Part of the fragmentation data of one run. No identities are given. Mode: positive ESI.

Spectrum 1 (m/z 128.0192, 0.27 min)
[[128.0192, 100]|[110.0091, 56]|[111.0099, 7]|[117.0407, 6]|[105.0023, 6]|[100.0229, 5]|[82.0136, 5]|[111.0462, 5]|[107.0687, 4]|[126.0729, 4]|[84.0798, 3]|[98.0312, 3]|[123.0091, 3]|[101.0086, 2]|[114.9975, 2]|[105.0284, 2]]

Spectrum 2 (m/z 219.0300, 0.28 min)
[[219.0330, 100]|[177.0253, 34]|[129.0027, 34]|[147.0150, 24]|[159.0129, 17]|[114.0636, 13]|[161.0277, 12]|[200.0914, 10]|[173.0287, 9]|[148.0619, 8]|[203.0422, 8]|[200.1324, 8]|[202.0756, 8]|[174.0752, 7]|[191.0442, 7]|[143.0180, 7]|[155.0190, 7]|[174.0317, 7]]

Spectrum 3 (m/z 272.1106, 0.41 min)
[[272.1099, 100]|[255.0968, 12]|[97.0271, 10]|[114.0638, 9]|[270.1073, 8]|[231.0804, 6]|[147.0401, 6]|[211.0840, 6]|[121.0521, 6]|[114.0952, 5]|[193.1787, 5]|[236.0496, 5]|[128.1103, 5]|[155.0576, 5]|[111.0085, 5]|[146.0604, 5]|[195.1148, 5]|[232.0825, 5]]

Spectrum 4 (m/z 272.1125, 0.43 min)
[[272.1086, 100]|[137.0463, 15]|[254.1122, 9]|[226.1214, 8]|[91.9586, 8]|[251.0461, 8]|[231.0656, 7]|[166.0934, 7]|[198.0609, 7]|[134.0569, 6]|[176.1027, 6]|[138.1021, 6]|[130.0490, 6]|[149.9898, 6]|[150.0583, 6]|[253.0607, 6]|[117.0579, 6]|[121.0298, 6]]

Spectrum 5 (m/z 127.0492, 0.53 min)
[[127.0507, 100]|[84.9605, 47]|[102.9700, 10]|[120.0811, 7]|[120.9814, 7]|[86.9528, 6]]

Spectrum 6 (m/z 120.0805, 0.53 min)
[[120.0801, 100]|[120.1485, 12]|[119.0480, 9]|[118.9690, 7]|[120.0475, 4]]

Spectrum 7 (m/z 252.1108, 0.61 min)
[[136.0636, 100]|[137.0628, 18]|[162.1163, 13]|[137.0441, 12]|[252.1085, 12]|[187.0845, 12]|[209.1330, 10]|[233.1174, 10]|[129.0895, 9]|[199.9959, 8]|[117.0528, 8]|[97.9687, 8]|[158.0442, 8]|[190.0469, 7]|[123.0464, 7]|[142.0950, 7]|[223.1080, 7]|[228.9672, 7]]

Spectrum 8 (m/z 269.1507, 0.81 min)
[[136.0617, 100]|[152.0572, 51]|[137.0453, 23]|[269.1539, 9]|[84.0783, 6]|[180.0921, 6]|[119.0342, 6]|[236.1020, 6]|[197.0572, 5]|[164.9907, 5]|[267.1354, 5]|[140.0689, 4]|[162.0773, 4]|[130.0841, 4]|[155.0829, 4]|[239.9981, 4]|[254.0246, 4]|[227.9228, 4]]

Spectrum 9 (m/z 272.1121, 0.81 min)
[[272.1087, 100]|[254.1034, 14]|[182.1500, 12]|[95.0621, 11]|[173.9937, 11]|[184.1013, 11]|[193.0333, 10]|[222.9977, 10]|[153.0556, 10]|[204.9766, 10]|[185.0437, 9]|[237.0876, 9]|[245.0090, 9]|[248.0648, 9]|[122.0606, 8]|[160.0891, 8]|[200.0762, 8]|[147.0665, 8]]

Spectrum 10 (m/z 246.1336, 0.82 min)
[[246.1368, 100]|[86.0941, 27]|[228.1281, 19]|[138.0527, 18]|[182.1204, 17]|[233.0458, 15]|[116.0678, 14]|[232.1283, 14]|[149.0100, 12]|[165.0509, 12]|[198.1619, 12]|[225.1194, 12]|[230.1378, 11]|[87.1004, 11]|[170.1310, 11]|[218.8728, 11]|[224.1160, 11]|[183.1073, 10]]

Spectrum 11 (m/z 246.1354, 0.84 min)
[[246.1332, 100]|[200.1257, 27]|[228.1278, 17]|[197.0246, 13]|[230.0930, 13]|[175.1280, 12]|[222.9341, 11]|[230.0462, 11]|[228.0999, 11]|[165.1387, 10]|[202.1380, 10]|[100.0761, 10]|[128.0689, 10]|[203.1060, 10]|[205.0069, 9]|[244.0620, 9]|[151.0349, 9]|[183.0638, 9]]

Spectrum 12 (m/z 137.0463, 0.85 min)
[[137.0484, 100]|[119.0357, 14]|[125.0158, 13]|[123.0007, 7]|[120.9960, 7]|[118.9607, 7]|[98.9748, 6]]

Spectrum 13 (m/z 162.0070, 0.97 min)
[[98.9777, 100]|[116.0508, 87]|[117.0538, 87]|[150.0161, 87]|[131.0700, 84]|[148.0321, 84]|[100.0788, 82]|[115.1318, 74]|[138.0497, 74]|[116.9799, 68]|[125.0624, 68]|[106.0285, 66]|[134.0629, 66]|[144.0197, 63]|[162.0091, 63]|[144.9805, 61]|[153.0094, 58]|[118.9425, 53]]

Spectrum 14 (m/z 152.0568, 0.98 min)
[[152.0581, 100]|[135.0324, 21]|[99.0490, 18]|[89.0603, 16]|[148.0421, 13]|[110.0572, 11]|[137.0299, 10]|[92.0572, 10]|[146.0289, 8]|[135.1040, 5]]

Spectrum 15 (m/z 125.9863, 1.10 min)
[[84.9609, 100]|[102.9681, 5]]

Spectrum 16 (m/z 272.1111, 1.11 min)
[[272.1115, 100]|[254.1036, 18]|[180.1032, 12]|[212.0959, 12]|[264.0106, 11]|[256.1776, 11]|[225.0448, 10]|[170.0238, 10]|[184.0948, 10]|[126.0599, 9]|[148.0833, 9]|[162.0531, 9]|[95.0607, 9]|[133.0250, 9]|[253.1193, 9]|[138.0494, 8]|[195.0507, 8]|[209.1031, 8]]

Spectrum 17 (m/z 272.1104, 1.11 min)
[[272.1082, 100]|[225.0845, 7]|[260.0551, 5]|[255.7359, 5]|[186.9262, 5]|[114.1040, 5]|[254.0943, 5]|[133.0331, 5]|[236.0931, 5]|[244.0030, 5]|[194.0743, 5]|[226.1107, 5]|[120.0616, 4]|[153.9841, 4]|[225.0505, 4]|[255.0665, 4]|[106.0476, 4]|[255.1012, 4]]

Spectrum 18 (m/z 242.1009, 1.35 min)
[[242.1026, 100]|[223.0723, 25]|[127.0522, 17]|[149.0595, 13]|[166.0471, 13]|[195.0732, 13]|[226.0780, 13]|[166.0043, 12]|[196.0707, 11]|[180.0634, 11]|[182.9643, 11]|[122.0439, 10]|[192.0356, 10]|[214.0664, 10]|[197.8327, 10]|[206.0399, 9]|[162.0466, 9]|[122.0970, 9]]

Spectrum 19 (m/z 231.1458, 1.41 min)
[[231.1452, 100]|[114.0665, 30]|[161.8727, 7]|[118.0872, 7]|[184.1094, 7]|[115.0732, 7]|[167.0896, 6]|[156.9751, 6]|[167.1153, 6]|[185.1015, 6]|[213.0973, 6]|[137.0564, 5]|[141.1205, 5]|[121.0661, 5]|[120.0627, 5]|[146.0805, 5]|[115.0402, 4]|[158.0768, 4]]

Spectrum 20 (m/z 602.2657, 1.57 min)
[[602.2652, 100]|[282.1185, 80]|[120.0652, 40]|[584.2462, 25]|[214.1069, 17]|[141.0523, 11]|[95.0488, 9]|[376.1714, 8]|[283.1235, 7]|[81.0319, 7]|[127.0409, 7]|[173.0662, 7]|[191.1277, 6]|[353.1308, 6]|[209.1008, 6]|[109.0277, 5]|[422.2053, 5]|[156.0599, 5]]

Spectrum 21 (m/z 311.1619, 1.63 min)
[[311.1588, 100]|[294.1369, 18]|[182.0800, 17]|[309.1660, 14]|[292.0761, 13]|[265.2528, 12]|[167.0604, 9]|[269.1480, 8]|[114.0567, 8]|[251.1221, 8]|[154.0818, 8]|[140.0741, 7]|[116.0698, 7]|[293.0805, 7]|[252.1472, 7]|[224.1268, 7]|[236.0650, 7]|[246.1051, 7]]

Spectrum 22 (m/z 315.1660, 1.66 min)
[[114.0649, 100]|[315.1682, 71]|[297.1530, 25]|[313.1600, 16]|[138.0923, 10]|[116.0686, 10]|[296.0747, 10]|[298.1519, 10]|[251.1500, 9]|[202.1035, 9]|[110.0732, 8]|[215.1391, 8]|[265.0934, 8]|[166.0601, 8]|[189.1007, 7]|[296.1605, 7]|[299.1581, 7]|[114.0226, 7]]

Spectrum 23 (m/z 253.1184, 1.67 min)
[[253.1198, 100]|[234.1249, 41]|[137.0444, 34]|[175.1271, 30]|[207.1117, 30]|[108.0471, 28]|[120.0800, 24]|[146.0582, 24]|[178.0498, 24]|[81.0363, 23]|[154.0467, 22]|[162.1204, 19]|[225.1277, 18]|[148.1133, 18]|[217.1207, 18]|[169.2057, 17]|[237.1673, 17]|[156.0357, 16]]

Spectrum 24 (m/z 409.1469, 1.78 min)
[[409.1508, 100]|[166.0723, 81]|[136.0766, 19]|[114.0546, 17]|[84.0822, 14]|[391.1655, 14]|[377.1141, 14]|[347.0942, 13]|[182.0653, 12]|[86.0944, 12]|[89.9310, 12]|[343.1629, 12]|[244.0739, 11]|[246.1701, 11]|[265.1197, 11]|[407.1840, 10]|[217.0675, 10]|[289.1201, 10]]

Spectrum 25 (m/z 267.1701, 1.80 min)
[[267.1719, 100]|[140.0718, 56]|[249.1238, 43]|[250.1423, 29]|[137.0578, 24]|[224.1255, 23]|[138.0582, 21]|[194.0746, 17]|[224.0957, 16]|[244.0254, 16]|[219.1098, 16]|[245.1128, 15]|[116.0670, 14]|[149.0676, 14]|[207.1135, 14]|[143.0548, 12]|[143.1152, 12]|[260.1428, 12]]

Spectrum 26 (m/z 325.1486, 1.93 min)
[[261.0346, 100]|[323.1390, 87]|[279.9932, 76]|[114.0641, 67]|[264.0013, 59]|[323.2047, 43]|[282.1580, 43]|[166.0873, 39]|[308.0244, 39]|[295.0204, 39]|[229.0155, 37]|[137.1052, 36]|[225.0798, 35]|[246.0432, 35]|[269.1125, 32]|[138.0957, 32]|[178.0775, 32]|[132.0820, 31]]

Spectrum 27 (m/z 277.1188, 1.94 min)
[[277.1198, 100]|[260.0990, 30]|[185.1055, 23]|[173.0736, 18]|[146.0495, 18]|[132.0118, 16]|[256.0456, 16]|[231.1160, 16]|[146.0964, 16]|[205.0885, 15]|[206.1254, 15]|[226.1600, 15]|[159.0959, 14]|[176.1090, 14]|[164.0740, 13]|[188.0390, 13]|[260.1801, 12]|[120.0807, 12]]

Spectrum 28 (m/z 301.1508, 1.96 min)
[[301.1495, 100]|[114.0649, 91]|[299.1715, 30]|[283.1442, 28]|[185.0953, 26]|[142.0833, 22]|[116.0680, 21]|[229.1513, 20]|[156.0774, 19]|[157.1395, 18]|[254.0979, 18]|[210.1225, 17]|[165.0559, 17]|[153.0441, 16]|[173.0950, 16]|[175.1076, 16]|[284.0591, 16]|[299.1141, 15]]

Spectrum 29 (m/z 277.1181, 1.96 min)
[[277.1201, 100]|[118.0821, 35]|[260.0942, 31]|[114.0648, 31]|[275.1139, 27]|[162.0531, 25]|[231.1120, 25]|[129.1067, 22]|[86.0960, 21]|[255.0646, 21]|[130.0646, 19]|[275.1369, 19]|[95.0604, 17]|[170.0889, 17]|[246.0531, 17]|[116.0713, 16]|[258.0743, 16]|[145.0942, 15]]

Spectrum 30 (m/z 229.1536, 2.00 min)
[[229.1572, 100]|[186.1052, 37]|[116.0682, 28]|[121.0640, 27]|[147.0536, 20]|[188.0738, 20]|[211.0816, 20]|[214.1443, 19]|[211.1275, 18]|[86.0950, 18]|[164.0724, 18]|[189.0434, 17]|[173.1346, 17]|[130.1115, 17]|[152.0598, 17]|[100.0784, 16]|[201.1361, 16]|[129.1023, 15]]

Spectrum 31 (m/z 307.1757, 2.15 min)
[[307.1757, 100]|[146.0256, 34]|[305.1860, 24]|[112.0851, 23]|[289.1581, 16]|[292.1199, 15]|[297.0511, 15]|[305.1435, 15]|[82.0644, 13]|[262.1519, 13]|[169.0934, 13]|[107.0484, 12]|[242.1374, 12]|[249.0361, 12]|[271.1460, 12]|[257.7677, 12]|[115.0368, 11]|[153.0960, 11]]

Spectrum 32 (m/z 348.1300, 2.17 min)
[[348.1295, 100]|[330.1224, 57]|[331.1293, 35]|[311.1038, 32]|[329.1162, 28]|[301.1217, 25]|[293.0953, 23]|[211.0868, 20]|[346.1415, 20]|[346.1240, 19]|[332.1335, 15]|[193.0788, 15]|[265.1031, 13]|[247.0883, 13]|[86.0964, 12]|[236.0965, 10]|[283.1111, 9]|[132.0435, 8]]

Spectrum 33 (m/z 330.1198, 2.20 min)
[[328.2193, 100]|[328.1498, 93]|[137.0261, 74]|[86.0950, 71]|[132.0396, 71]|[279.2079, 66]|[84.0805, 64]|[215.1385, 63]|[130.0644, 56]|[328.1290, 53]|[159.0925, 52]|[328.1759, 52]|[131.0471, 47]|[137.1066, 47]|[197.0765, 47]|[199.1116, 46]|[282.1377, 46]|[211.1158, 45]]

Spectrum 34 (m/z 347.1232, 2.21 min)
[[347.1261, 100]|[331.1321, 51]|[329.1119, 46]|[345.1735, 27]|[211.0885, 24]|[330.1187, 24]|[301.1204, 24]|[345.2055, 21]|[223.0898, 18]|[345.1363, 17]|[157.0764, 16]|[310.0750, 16]|[195.0529, 15]|[311.1034, 14]|[186.1027, 14]|[329.1798, 14]|[193.0736, 14]|[120.0840, 13]]

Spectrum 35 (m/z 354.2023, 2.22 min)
[[354.2018, 100]|[352.2226, 41]|[352.1605, 35]|[263.2354, 23]|[352.6855, 23]|[335.1656, 22]|[274.1049, 20]|[165.0562, 18]|[266.1439, 18]|[334.1422, 18]|[195.1029, 18]|[86.0963, 17]|[338.1662, 17]|[308.1933, 17]|[343.1942, 17]|[202.1337, 17]|[339.2911, 17]|[183.0703, 16]]

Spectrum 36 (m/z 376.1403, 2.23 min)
[[376.1370, 100]|[374.1895, 54]|[359.1249, 38]|[312.0947, 34]|[146.0996, 30]|[254.0927, 30]|[360.1773, 26]|[367.6731, 26]|[240.1415, 25]|[245.1302, 25]|[221.1263, 25]|[86.0960, 22]|[286.1480, 22]|[84.0806, 22]|[358.7167, 22]|[166.1011, 21]|[223.1516, 21]|[226.0891, 21]]

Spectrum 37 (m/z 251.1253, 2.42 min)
[[251.1220, 100]|[86.0975, 33]|[220.0672, 23]|[148.0897, 22]|[99.0062, 21]|[218.0938, 20]|[158.0489, 20]|[180.1048, 19]|[176.0791, 17]|[225.1318, 17]|[83.0829, 16]|[120.0819, 16]|[129.0699, 15]|[205.0494, 15]|[87.0936, 15]|[122.8918, 15]|[230.1411, 14]|[245.1068, 14]]

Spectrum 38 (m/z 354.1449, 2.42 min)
[[354.1479, 100]|[150.0566, 31]|[352.1895, 29]|[225.0824, 26]|[352.1547, 25]|[292.1423, 23]|[310.1571, 22]|[152.0778, 18]|[267.1160, 18]|[159.1138, 16]|[163.0856, 15]|[279.1180, 15]|[116.0455, 14]|[265.2469, 14]|[335.1318, 13]|[219.0699, 13]|[153.0763, 13]|[317.1773, 13]]

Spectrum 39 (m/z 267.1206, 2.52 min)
[[267.1194, 100]|[248.1246, 6]|[139.0454, 6]|[231.1039, 6]|[219.0708, 6]|[138.0922, 5]|[252.1683, 5]|[142.0624, 5]|[222.1250, 5]|[86.0963, 4]|[185.1199, 4]|[265.1148, 4]|[129.1061, 4]|[251.1319, 4]|[265.2133, 4]|[122.0581, 4]|[83.0876, 4]|[123.0525, 4]]

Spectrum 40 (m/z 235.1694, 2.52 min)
[[235.1700, 100]|[84.0802, 29]|[121.0998, 26]|[161.0596, 24]|[155.0629, 20]|[212.1369, 20]|[84.0467, 17]|[152.0426, 16]|[213.1490, 16]|[151.1570, 15]|[133.0645, 15]|[171.0450, 15]|[181.0253, 15]|[87.0852, 14]|[176.0743, 14]|[135.1187, 13]|[191.1489, 13]|[205.1242, 13]]

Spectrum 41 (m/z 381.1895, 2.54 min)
[[379.2141, 100]|[363.1833, 90]|[379.1589, 83]|[299.1626, 78]|[271.1710, 69]|[253.1530, 61]|[249.1105, 58]|[317.1699, 55]|[365.1997, 55]|[363.1186, 53]|[157.0963, 50]|[337.1761, 50]|[147.0811, 49]|[379.2674, 49]|[273.1837, 48]|[281.1469, 47]|[86.0966, 47]|[274.1016, 46]]

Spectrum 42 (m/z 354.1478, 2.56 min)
[[354.1491, 100]|[352.2201, 71]|[352.1853, 46]|[150.0553, 30]|[225.0884, 30]|[352.1530, 25]|[163.0798, 24]|[337.1721, 24]|[335.1566, 22]|[292.1119, 22]|[205.0934, 20]|[343.2102, 20]|[289.1317, 19]|[335.1860, 19]|[262.1881, 19]|[260.1140, 19]|[310.1341, 18]|[344.1514, 17]]

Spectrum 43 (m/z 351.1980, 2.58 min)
[[214.1090, 100]|[351.1965, 85]|[138.0934, 42]|[168.0665, 36]|[210.1130, 33]|[207.0645, 31]|[349.1543, 26]|[84.0822, 26]|[349.2288, 19]|[146.0559, 18]|[182.0775, 16]|[136.0768, 16]|[331.1787, 14]|[344.1744, 14]|[305.1195, 14]|[219.0750, 13]|[215.1080, 13]|[111.0797, 12]]

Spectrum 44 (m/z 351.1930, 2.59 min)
[[214.1081, 100]|[138.0911, 80]|[210.1098, 59]|[351.1978, 56]|[207.0662, 43]|[349.1590, 40]|[116.0721, 38]|[149.0617, 35]|[84.0790, 34]|[349.6807, 32]|[164.0755, 30]|[349.1974, 30]|[242.1094, 27]|[86.0949, 25]|[182.0790, 24]|[150.0530, 24]|[146.0592, 23]|[281.0875, 23]]

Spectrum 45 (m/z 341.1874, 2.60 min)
[[339.1909, 100]|[84.0772, 57]|[323.1595, 57]|[109.0643, 52]|[339.1266, 50]|[152.0782, 49]|[281.1485, 46]|[107.0486, 45]|[293.1385, 45]|[332.6652, 44]|[294.1375, 39]|[322.1887, 38]|[319.1729, 37]|[321.1599, 36]|[313.6797, 35]|[250.0789, 34]|[322.1411, 34]|[167.1151, 33]]

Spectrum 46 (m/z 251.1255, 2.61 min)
[[251.1245, 100]|[233.1527, 25]|[148.1208, 21]|[165.0916, 20]|[105.0718, 19]|[181.0855, 18]|[223.0260, 17]|[130.0643, 15]|[139.0488, 14]|[199.0933, 14]|[124.0950, 13]|[143.0917, 13]|[193.1124, 12]|[217.1190, 12]|[235.9378, 12]|[133.0519, 11]|[170.9471, 10]|[181.0394, 10]]

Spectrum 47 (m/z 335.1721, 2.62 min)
[[335.1766, 100]|[333.2146, 48]|[112.0862, 44]|[333.1838, 26]|[333.1500, 26]|[188.0671, 25]|[255.0946, 25]|[185.0922, 23]|[135.1191, 22]|[149.0591, 22]|[129.1026, 22]|[316.1131, 21]|[139.8405, 20]|[175.0882, 20]|[273.1111, 20]|[221.0984, 19]|[255.1362, 18]|[287.1926, 18]]

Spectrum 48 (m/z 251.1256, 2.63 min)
[[251.1244, 100]|[156.0827, 18]|[157.0576, 9]|[233.1537, 9]|[147.0446, 9]|[205.0955, 8]|[186.0852, 8]|[245.0960, 8]|[120.0832, 7]|[163.0774, 7]|[227.1352, 7]|[135.0829, 7]|[165.1545, 7]|[234.1459, 7]|[244.1310, 7]|[189.0856, 7]|[122.0963, 6]|[109.0761, 6]]

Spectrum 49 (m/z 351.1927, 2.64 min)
[[214.1062, 100]|[138.0920, 96]|[248.1405, 84]|[86.0955, 65]|[349.1826, 58]|[210.1211, 57]|[333.1461, 56]|[110.0733, 47]|[120.0820, 44]|[207.0651, 43]|[183.0586, 42]|[148.0811, 40]|[288.1943, 38]|[297.2200, 37]|[335.1052, 36]|[274.1868, 35]|[278.1833, 34]|[105.0752, 33]]

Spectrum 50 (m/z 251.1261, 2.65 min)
[[251.1245, 100]|[107.0487, 28]|[233.1187, 25]|[156.0826, 19]|[235.1025, 17]|[81.0696, 16]|[175.0159, 14]|[220.1401, 14]|[176.0607, 14]|[205.1630, 14]|[219.0719, 14]|[175.1229, 12]|[173.0277, 12]|[197.0609, 12]|[207.0841, 12]|[228.8101, 12]|[117.0737, 12]|[131.0839, 12]]

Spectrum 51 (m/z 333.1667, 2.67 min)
[[333.1671, 100]|[164.0704, 61]|[291.1479, 55]|[182.0822, 38]|[292.1452, 37]|[142.0878, 28]|[206.0750, 24]|[302.1220, 24]|[331.1348, 23]|[313.1173, 23]|[136.0768, 22]|[123.0700, 18]|[317.0830, 18]|[137.0563, 18]|[284.1145, 18]|[162.0558, 17]|[138.0650, 17]|[140.0725, 16]]

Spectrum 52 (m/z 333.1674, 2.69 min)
[[333.1701, 100]|[291.1471, 44]|[313.1093, 41]|[166.0870, 34]|[182.0787, 34]|[331.1686, 32]|[142.0847, 31]|[147.0772, 25]|[317.1014, 25]|[157.0769, 23]|[331.1393, 22]|[177.0410, 21]|[266.1222, 20]|[135.1200, 19]|[283.0996, 19]|[123.0448, 19]|[194.0826, 19]|[147.1107, 19]]

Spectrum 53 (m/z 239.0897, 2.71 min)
[[239.0890, 100]|[186.0143, 10]|[193.0884, 10]|[192.1530, 9]|[148.0250, 8]|[218.1040, 7]|[113.0927, 7]|[237.0317, 7]|[207.0637, 7]|[127.0524, 7]|[226.1681, 7]|[185.0685, 6]|[222.1199, 6]|[107.0439, 6]|[133.1043, 6]|[193.0253, 6]|[215.0789, 6]|[222.1413, 6]]

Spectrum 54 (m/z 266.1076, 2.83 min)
[[266.1077, 100]|[182.0513, 23]|[186.0486, 21]|[184.0467, 19]|[93.0726, 17]|[135.0427, 16]|[172.0346, 16]|[164.1143, 16]|[203.0748, 16]|[235.1379, 16]|[95.0876, 15]|[107.0884, 15]|[242.1720, 15]|[231.1399, 14]|[238.1737, 14]|[221.0724, 14]|[99.0460, 13]|[111.0801, 13]]

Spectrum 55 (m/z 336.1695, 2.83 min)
[[205.1011, 100]|[317.1500, 40]|[334.1738, 32]|[128.0690, 31]|[334.2077, 29]|[150.0941, 27]|[193.0741, 26]|[153.0936, 25]|[293.2078, 25]|[204.1229, 24]|[116.0683, 24]|[143.1174, 23]|[156.0785, 22]|[271.1686, 22]|[261.1401, 22]|[120.0460, 20]|[137.0608, 18]|[161.1053, 18]]

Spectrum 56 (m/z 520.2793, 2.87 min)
[[520.2766, 100]|[206.1164, 37]|[425.2445, 19]|[220.1339, 8]|[235.1408, 6]|[518.2340, 5]|[518.2913, 5]|[207.1227, 5]|[167.0354, 5]|[517.2383, 5]|[517.3113, 5]|[216.0815, 4]|[206.0537, 4]|[84.0651, 4]|[213.0642, 4]|[377.1328, 4]|[120.0798, 4]|[156.0732, 4]]

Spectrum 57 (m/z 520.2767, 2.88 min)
[[520.2791, 100]|[206.1171, 22]|[425.2453, 8]|[517.2463, 7]|[207.1234, 4]|[518.2662, 4]|[220.1358, 4]|[517.1915, 4]|[277.1870, 4]|[321.2000, 4]|[501.3048, 3]|[517.2975, 3]|[517.7493, 3]|[475.2330, 3]|[426.2465, 3]|[502.1635, 3]|[170.0998, 3]|[506.8877, 3]]

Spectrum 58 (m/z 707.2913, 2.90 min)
[[707.2947, 100]|[463.1889, 26]|[580.2296, 18]|[704.2631, 11]|[679.3032, 10]|[464.1966, 9]|[704.3592, 9]|[344.1078, 9]|[581.2318, 9]|[332.1722, 8]|[705.2789, 7]|[680.2916, 7]|[690.2603, 6]|[266.0746, 6]|[704.3210, 6]|[213.1217, 6]|[554.2100, 6]|[275.0949, 5]]

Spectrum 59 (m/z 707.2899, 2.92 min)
[[707.2910, 100]|[463.1831, 32]|[580.2262, 32]|[464.1859, 22]|[446.1665, 18]|[311.1096, 15]|[618.8750, 13]|[386.1411, 13]|[573.2255, 13]|[563.2618, 13]|[704.3099, 12]|[581.2347, 12]|[407.1906, 11]|[620.2472, 10]|[245.1826, 10]|[705.2509, 10]|[400.1064, 10]|[205.0519, 9]]

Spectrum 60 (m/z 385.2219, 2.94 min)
[[385.2223, 100]|[383.2122, 58]|[347.1800, 37]|[319.1905, 30]|[297.1062, 25]|[285.1837, 23]|[365.1957, 23]|[383.1613, 22]|[217.1292, 18]|[283.0952, 18]|[307.1972, 18]|[211.0844, 17]|[326.1403, 17]|[267.1529, 16]|[302.1823, 16]|[332.1566, 16]|[137.0878, 15]|[341.1208, 15]]

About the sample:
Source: Mus musculus
Mass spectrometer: maXis
Extract: ethanol-water (9:1)
Antibiotics: none
Material: feces
Treatment: normal chow diet
Health: no IgA
Time: 4 months
Method: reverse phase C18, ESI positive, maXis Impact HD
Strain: FVB
Data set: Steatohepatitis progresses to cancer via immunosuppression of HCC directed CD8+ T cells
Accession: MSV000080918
